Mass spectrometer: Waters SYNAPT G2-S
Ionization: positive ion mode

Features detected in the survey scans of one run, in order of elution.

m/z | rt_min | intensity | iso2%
496.4204 | 19.05 | 3.7e2 | -
775.6077 | 19.13 | 6.4e2 | -
292.1901 | 19.13 | 5.3e2 | -
379.1937 | 19.13 | 4.6e2 | -
666.5996 | 19.13 | 4.0e2 | -
265.0199 | 19.13 | 3.6e2 | -
782.7105 | 19.13 | 3.6e2 | -
577.1247 | 19.13 | 3.5e2 | -
298.3465 | 19.19 | 7.5e2 | -
794.7162 | 19.19 | 6.3e2 | -
702.4101 | 19.19 | 5.0e2 | -
428.3733 | 19.19 | 4.9e2 | -
110.0716 | 19.19 | 4.8e2 | -
500.1520 | 19.19 | 4.3e2 | -
400.2531 | 19.19 | 3.5e2 | -
374.3409 | 19.27 | 1.0e3 | -
264.1957 | 19.27 | 7.1e2 | -
817.6543 | 19.27 | 6.1e2 | -
389.3958 | 19.27 | 5.0e2 | -
297.0451 | 19.27 | 4.2e2 | -
180.1013 | 19.27 | 3.8e2 | -
603.5297 | 19.33 | 7.8e2 | -
614.1676 | 19.33 | 7.6e2 | -
764.2145 | 19.33 | 7.3e2 | -
829.6650 | 19.33 | 6.4e2 | -
608.3765 | 19.33 | 6.3e2 | -
708.1296 | 19.33 | 6.0e2 | -
297.2967 | 19.33 | 5.3e2 | -
632.1136 | 19.33 | 4.1e2 | -
732.5273 | 19.33 | 3.9e2 | -
445.1192 | 19.33 | 3.6e2 | -
237.2321 | 19.39 | 1.1e3 | -
207.1855 | 19.39 | 6.7e2 | -
522.6027 | 19.39 | 6.2e2 | -
652.4024 | 19.39 | 6.1e2 | -
786.5874 | 19.39 | 5.3e2 | -
669.6166 | 19.39 | 5.1e2 | -
706.1177 | 19.39 | 4.8e2 | -
335.1659 | 19.39 | 4.8e2 | -
167.1179 | 19.39 | 4.8e2 | -
813.6297 | 19.39 | 3.3e2 | -
228.2686 | 19.39 | 2.9e2 | -
753.2330 | 19.47 | 7.1e2 | -
153.0912 | 19.47 | 6.5e2 | -
843.6795 | 19.47 | 6.4e2 | -
349.3281 | 19.47 | 6.2e2 | -
401.2624 | 19.47 | 5.2e2 | -
207.1481 | 19.47 | 4.2e2 | -
246.1849 | 19.47 | 4.0e2 | -
614.1866 | 19.53 | 9.4e2 | -
224.1277 | 19.53 | 8.2e2 | -
261.1952 | 19.53 | 8.2e2 | -
519.1356 | 19.53 | 7.0e2 | -
454.6031 | 19.53 | 7.0e2 | -
166.1341 | 19.53 | 6.4e2 | -
808.7303 | 19.53 | 6.1e2 | -
685.4300 | 19.53 | 5.0e2 | -
702.5332 | 19.53 | 4.3e2 | -
285.2901 | 19.53 | 3.9e2 | -
561.3762 | 19.53 | 3.8e2 | -
269.2665 | 19.61 | 8.1e2 | -
523.5995 | 19.61 | 7.5e2 | -
696.4391 | 19.61 | 6.8e2 | -
239.1484 | 19.61 | 6.1e2 | -
188.1282 | 19.61 | 5.5e2 | -
503.3041 | 19.61 | 5.4e2 | -
272.2573 | 19.61 | 5.3e2 | -
753.2430 | 19.61 | 5.3e2 | -
324.2008 | 19.61 | 4.5e2 | -
431.0829 | 19.61 | 4.4e2 | -
260.7604 | 19.61 | 4.3e2 | -
137.1079 | 19.61 | 4.1e2 | -
521.4532 | 19.61 | 4.0e2 | -
456.6014 | 19.61 | 3.6e2 | -
152.1071 | 19.67 | 9.7e2 | -
533.3380 | 19.67 | 6.6e2 | -
375.2120 | 19.67 | 6.4e2 | -
703.4186 | 19.67 | 5.0e2 | -
311.2032 | 19.75 | 8.4e2 | -
250.1926 | 19.75 | 6.3e2 | -
226.1442 | 19.75 | 5.4e2 | -
341.3492 | 19.75 | 5.3e2 | -
658.5059 | 19.75 | 4.9e2 | -
711.2033 | 19.75 | 4.4e2 | -
230.1503 | 19.75 | 4.4e2 | -
289.7763 | 19.75 | 4.2e2 | -
340.3925 | 19.80 | 5.4e2 | -
693.4554 | 19.80 | 4.7e2 | -
500.1537 | 19.80 | 4.4e2 | -
427.3881 | 19.86 | 9.7e2 | -
327.0772 | 19.86 | 6.2e2 | -
849.7671 | 19.86 | 5.3e2 | -
633.1091 | 19.86 | 5.3e2 | -
793.6721 | 19.86 | 4.8e2 | -
783.1437 | 19.86 | 4.2e2 | -
717.3556 | 19.86 | 4.1e2 | -
496.4190 | 19.86 | 4.0e2 | -
415.2456 | 19.86 | 2.9e2 | -
631.1107 | 19.94 | 1.0e3 | -
125.1076 | 19.94 | 9.5e2 | -
787.6012 | 19.94 | 6.8e2 | -
822.7442 | 19.94 | 6.4e2 | -
696.4323 | 19.94 | 5.9e2 | -
407.3349 | 19.94 | 4.7e2 | -
509.3553 | 19.94 | 4.3e2 | -
431.0904 | 19.94 | 4.2e2 | -
817.6476 | 19.94 | 4.0e2 | -
302.7446 | 19.94 | 3.9e2 | -
135.0808 | 19.94 | 3.7e2 | -
331.2084 | 20.00 | 1.2e3 | -
668.6195 | 20.00 | 8.5e2 | -
323.1996 | 20.00 | 7.2e2 | -
468.5795 | 20.00 | 7.1e2 | -
252.2043 | 20.00 | 5.5e2 | -
379.1932 | 20.00 | 4.8e2 | -
211.1818 | 20.00 | 4.3e2 | -
367.1533 | 20.00 | 4.1e2 | -
635.4086 | 20.00 | 3.5e2 | -
313.3213 | 20.08 | 7.8e2 | -
322.7132 | 20.08 | 5.9e2 | -
238.1797 | 20.08 | 5.5e2 | -
441.3164 | 20.08 | 4.8e2 | -
262.1799 | 20.08 | 4.3e2 | -
838.2312 | 20.08 | 4.1e2 | -
186.1854 | 20.08 | 4.0e2 | -
844.6802 | 20.08 | 3.0e2 | -
439.1894 | 20.14 | 7.5e2 | -
457.3019 | 20.14 | 6.4e2 | -
796.7278 | 20.14 | 5.2e2 | -
305.1867 | 20.14 | 5.1e2 | -
351.0977 | 20.14 | 4.9e2 | -
261.1967 | 20.14 | 4.8e2 | -
325.3276 | 20.14 | 4.7e2 | -
732.5461 | 20.14 | 4.7e2 | -
295.2069 | 20.14 | 4.2e2 | -
501.1516 | 20.14 | 3.4e2 | -
308.2320 | 20.14 | 3.4e2 | -
246.7838 | 20.22 | 6.1e2 | -
702.4112 | 20.22 | 6.0e2 | -
283.0468 | 20.22 | 5.9e2 | -
244.7861 | 20.22 | 5.6e2 | -
628.4936 | 20.22 | 5.6e2 | -
175.1335 | 20.22 | 5.5e2 | -
786.6065 | 20.22 | 5.0e2 | -
334.6911 | 20.22 | 4.5e2 | -
284.2941 | 20.22 | 4.4e2 | -
752.6309 | 20.28 | 5.9e2 | -
312.3618 | 20.34 | 1.1e3 | -
129.1024 | 20.34 | 1.0e3 | -
297.2161 | 20.34 | 6.1e2 | -
608.3937 | 20.34 | 5.9e2 | -
220.1696 | 20.34 | 4.7e2 | -
335.3386 | 20.34 | 3.6e2 | -
711.2059 | 20.34 | 3.1e2 | -
781.1539 | 20.42 | 7.5e2 | -
452.6070 | 20.42 | 6.7e2 | -
537.4903 | 20.42 | 6.1e2 | -
504.1089 | 20.42 | 5.9e2 | -
665.4260 | 20.42 | 5.8e2 | -
402.4071 | 20.42 | 4.8e2 | -
454.2103 | 20.42 | 4.3e2 | -
405.2239 | 20.42 | 4.2e2 | -
816.6506 | 20.42 | 3.9e2 | -
185.1654 | 20.42 | 3.7e2 | -
402.3524 | 20.48 | 7.6e2 | -
336.6901 | 20.48 | 7.6e2 | -
470.5777 | 20.48 | 6.6e2 | -
338.6869 | 20.48 | 4.9e2 | -
517.3493 | 20.56 | 8.2e2 | -
252.1715 | 20.56 | 7.2e2 | -
363.3076 | 20.56 | 6.2e2 | -
213.2411 | 20.56 | 4.6e2 | -
325.2078 | 20.56 | 4.3e2 | -
824.5492 | 20.56 | 3.6e2 | -
794.7215 | 20.56 | 3.5e2 | -
389.2499 | 20.56 | 3.0e2 | -
104.1074 | 20.62 | 4.5e2 | -
784.4862 | 20.62 | 4.5e2 | -
846.6533 | 20.62 | 4.0e2 | -
668.6112 | 20.70 | 8.1e2 | -
523.6024 | 20.70 | 6.4e2 | -
517.3414 | 20.70 | 5.9e2 | -
389.3950 | 20.70 | 5.4e2 | -
423.2187 | 20.70 | 4.2e2 | -
437.2327 | 20.70 | 4.2e2 | -
224.1639 | 20.70 | 3.3e2 | -
240.8673 | 20.70 | 3.1e2 | -
274.1706 | 20.70 | 2.9e2 | -
779.1353 | 20.76 | 8.4e2 | -
649.4219 | 20.76 | 5.6e2 | -
693.4394 | 20.76 | 5.3e2 | -
195.1227 | 20.76 | 4.4e2 | -
211.1809 | 20.76 | 4.1e2 | -
752.6406 | 20.76 | 4.0e2 | -
481.6241 | 20.76 | 3.7e2 | -
633.1051 | 20.76 | 3.6e2 | -
708.1217 | 20.76 | 3.5e2 | -
170.1291 | 20.82 | 1.0e3 | -
837.5728 | 20.82 | 5.3e2 | -
461.1920 | 20.82 | 4.0e2 | -
687.4425 | 20.82 | 3.3e2 | -
362.3652 | 20.90 | 5.6e2 | -
260.7603 | 20.90 | 5.3e2 | -
468.5851 | 20.90 | 5.2e2 | -
311.2686 | 20.90 | 4.6e2 | -
632.1133 | 20.90 | 4.4e2 | -
292.1895 | 20.90 | 4.0e2 | -
103.9563 | 20.90 | 3.8e2 | -
658.5089 | 20.90 | 3.6e2 | -
793.6641 | 20.90 | 3.4e2 | -
644.4519 | 20.90 | 3.1e2 | -
318.2786 | 20.95 | 5.4e2 | -
395.1649 | 20.95 | 5.3e2 | -
751.5671 | 20.95 | 5.0e2 | -
655.3778 | 20.95 | 4.8e2 | -
153.0910 | 20.95 | 4.0e2 | -
186.1852 | 20.95 | 4.0e2 | -
154.1230 | 20.95 | 3.9e2 | -
262.1792 | 20.95 | 3.6e2 | -
287.7789 | 20.95 | 3.6e2 | -
749.5200 | 21.03 | 5.3e2 | -
399.3570 | 21.03 | 4.5e2 | -
460.4786 | 21.03 | 4.3e2 | -
431.3903 | 21.03 | 4.3e2 | -
497.5952 | 21.09 | 3.3e2 | -
688.1883 | 21.17 | 1.1e3 | -
629.3121 | 21.17 | 9.8e2 | -
410.1846 | 21.17 | 6.9e2 | -
371.1023 | 21.17 | 6.9e2 | -
717.3616 | 21.17 | 6.6e2 | -
266.1968 | 21.17 | 6.2e2 | -
283.1760 | 21.17 | 5.5e2 | -
789.6202 | 21.17 | 4.7e2 | -
564.3525 | 21.17 | 4.3e2 | -
495.5990 | 21.17 | 4.3e2 | -
621.3593 | 21.23 | 4.2e2 | -
431.0860 | 21.23 | 3.8e2 | -
324.1996 | 21.23 | 3.6e2 | -
564.6072 | 21.23 | 3.5e2 | -
489.0534 | 21.23 | 3.2e2 | -
297.2989 | 21.23 | 3.0e2 | -
845.6823 | 21.29 | 9.7e2 | -
605.4002 | 21.29 | 7.3e2 | -
459.3062 | 21.29 | 5.9e2 | -
128.1187 | 21.29 | 4.5e2 | -
119.0878 | 21.29 | 4.2e2 | -
468.3905 | 21.29 | 4.2e2 | -
644.4913 | 21.29 | 3.6e2 | -
251.0453 | 21.29 | 3.4e2 | -
175.1322 | 21.29 | 3.0e2 | -
635.4103 | 21.37 | 4.7e2 | -
382.2546 | 21.37 | 4.4e2 | -
270.2161 | 21.37 | 3.6e2 | -
282.0504 | 21.43 | 7.2e2 | -
761.3890 | 21.43 | 7.1e2 | -
483.1738 | 21.43 | 5.6e2 | -
787.6146 | 21.43 | 4.7e2 | -
428.3729 | 21.43 | 4.6e2 | -
285.2910 | 21.43 | 3.5e2 | -
693.1795 | 21.43 | 3.4e2 | -
668.6219 | 21.51 | 8.7e2 | -
395.1673 | 21.51 | 7.7e2 | -
603.5284 | 21.51 | 6.5e2 | -
665.4523 | 21.51 | 6.2e2 | -
696.4364 | 21.51 | 4.8e2 | -
547.3218 | 21.51 | 4.0e2 | -
809.5320 | 21.51 | 3.9e2 | -
566.6209 | 21.51 | 3.8e2 | -
373.2204 | 21.51 | 2.9e2 | -
843.6651 | 21.57 | 7.9e2 | -
750.5591 | 21.57 | 7.6e2 | -
760.5754 | 21.57 | 5.1e2 | -
621.4015 | 21.57 | 4.4e2 | -
841.6455 | 21.57 | 4.3e2 | -
334.6925 | 21.57 | 4.2e2 | -
775.6214 | 21.57 | 3.6e2 | -
429.2947 | 21.57 | 3.0e2 | -
577.3680 | 21.65 | 8.1e2 | -
551.5049 | 21.65 | 7.4e2 | -
844.6875 | 21.65 | 6.8e2 | -
454.6046 | 21.65 | 6.4e2 | -
556.4378 | 21.65 | 5.8e2 | -
504.1092 | 21.65 | 5.0e2 | -
746.5566 | 21.65 | 3.9e2 | -
745.5546 | 21.65 | 3.8e2 | -
547.3585 | 21.71 | 6.8e2 | -
427.3897 | 21.71 | 5.6e2 | -
689.2011 | 21.71 | 5.5e2 | -
649.4225 | 21.71 | 5.1e2 | -
367.1530 | 21.71 | 4.5e2 | -
724.5172 | 21.71 | 3.9e2 | -
389.1926 | 21.71 | 3.8e2 | -
790.5914 | 21.71 | 3.8e2 | -
782.1405 | 21.77 | 9.2e2 | -
815.6397 | 21.77 | 7.4e2 | -
629.3067 | 21.77 | 7.0e2 | -
294.2019 | 21.77 | 6.4e2 | -
423.2186 | 21.77 | 4.1e2 | -
256.2639 | 21.77 | 3.9e2 | -
817.6319 | 21.77 | 3.6e2 | -
567.3252 | 21.85 | 7.4e2 | -
283.1750 | 21.85 | 6.4e2 | -
788.6156 | 21.85 | 5.7e2 | -
382.2506 | 21.85 | 5.5e2 | -
465.3479 | 21.85 | 4.8e2 | -
804.6473 | 21.85 | 4.3e2 | -
119.0880 | 21.85 | 3.1e2 | -
773.5732 | 21.85 | 3.0e2 | -
831.6708 | 21.91 | 8.9e2 | -
696.6530 | 21.91 | 7.6e2 | -
517.3361 | 21.91 | 7.5e2 | -
393.2106 | 21.91 | 6.3e2 | -
388.2537 | 21.91 | 5.5e2 | -
389.2500 | 21.91 | 4.5e2 | -
706.4960 | 21.91 | 4.2e2 | -
348.1547 | 21.91 | 4.1e2 | -
174.0897 | 21.91 | 3.8e2 | -
335.1288 | 21.91 | 3.7e2 | -
839.6445 | 21.99 | 8.3e2 | -
829.6551 | 21.99 | 8.2e2 | -
607.3890 | 21.99 | 7.2e2 | -
311.2920 | 21.99 | 6.4e2 | -
282.0532 | 21.99 | 6.4e2 | -
814.6355 | 21.99 | 6.0e2 | -
193.1701 | 21.99 | 5.3e2 | -
761.3797 | 21.99 | 5.2e2 | -
479.6243 | 21.99 | 5.1e2 | -
693.4414 | 21.99 | 5.1e2 | -
679.4333 | 21.99 | 4.7e2 | -
399.2435 | 21.99 | 4.6e2 | -
824.7660 | 21.99 | 4.1e2 | -
575.4995 | 21.99 | 4.0e2 | -
540.4456 | 21.99 | 4.0e2 | -
503.3328 | 22.05 | 6.9e2 | -
813.6370 | 22.05 | 6.8e2 | -
375.2181 | 22.05 | 6.6e2 | -
365.2770 | 22.05 | 6.0e2 | -
213.8471 | 22.05 | 5.7e2 | -
210.1843 | 22.05 | 5.5e2 | -
175.1447 | 22.05 | 5.3e2 | -
342.0167 | 22.05 | 5.1e2 | -
345.1668 | 22.05 | 5.1e2 | -
641.5877 | 22.05 | 4.9e2 | -
705.4906 | 22.05 | 4.6e2 | -
233.1628 | 22.05 | 3.8e2 | -
633.1092 | 22.05 | 3.0e2 | -
801.6254 | 22.13 | 8.2e2 | -
238.1802 | 22.13 | 6.8e2 | -
570.5936 | 22.13 | 5.7e2 | -
787.6164 | 22.13 | 5.6e2 | -
103.9561 | 22.13 | 5.5e2 | -
822.7531 | 22.13 | 5.3e2 | -
381.1088 | 22.13 | 5.2e2 | -
504.1032 | 22.13 | 5.1e2 | -
837.6025 | 22.13 | 5.0e2 | -
252.2057 | 22.13 | 4.9e2 | -
223.1776 | 22.13 | 4.7e2 | -
146.1655 | 22.13 | 4.7e2 | -
356.6825 | 22.13 | 4.6e2 | -
668.6264 | 22.13 | 4.4e2 | -
846.6586 | 22.13 | 4.3e2 | -
527.2436 | 22.19 | 6.1e2 | -
830.6565 | 22.19 | 5.6e2 | -
459.2788 | 22.19 | 5.4e2 | -
270.3157 | 22.19 | 5.1e2 | -
503.3009 | 22.19 | 4.6e2 | -
717.5136 | 22.19 | 4.6e2 | -
784.4851 | 22.19 | 3.9e2 | -
719.5233 | 22.19 | 3.0e2 | -
789.6300 | 22.25 | 9.9e2 | -
843.6643 | 22.25 | 9.0e2 | -
664.4627 | 22.25 | 8.9e2 | -
837.2410 | 22.25 | 8.3e2 | -
753.4718 | 22.25 | 6.0e2 | -
669.6171 | 22.25 | 5.9e2 | -
835.5906 | 22.25 | 5.4e2 | -
640.5769 | 22.25 | 5.3e2 | -
116.8910 | 22.25 | 3.8e2 | -
782.7164 | 22.25 | 3.7e2 | -
761.5713 | 22.25 | 3.5e2 | -
128.1185 | 22.25 | 3.3e2 | -
120.1022 | 22.33 | 6.4e2 | -
703.5005 | 22.33 | 5.8e2 | -
732.5450 | 22.33 | 5.7e2 | -
709.1316 | 22.33 | 4.4e2 | -
207.1857 | 22.33 | 3.9e2 | -
585.2924 | 22.39 | 9.9e2 | -
829.6681 | 22.39 | 9.4e2 | -
685.4345 | 22.39 | 7.6e2 | -
517.3492 | 22.39 | 7.5e2 | -
827.6536 | 22.39 | 6.2e2 | -
324.3214 | 22.39 | 5.4e2 | -
539.1631 | 22.39 | 3.7e2 | -
577.3719 | 22.47 | 9.2e2 | -
759.5680 | 22.47 | 6.8e2 | -
271.1512 | 22.47 | 5.9e2 | -
810.7504 | 22.47 | 5.5e2 | -
708.1329 | 22.47 | 5.4e2 | -
473.3235 | 22.47 | 5.2e2 | -
195.1229 | 22.47 | 4.4e2 | -
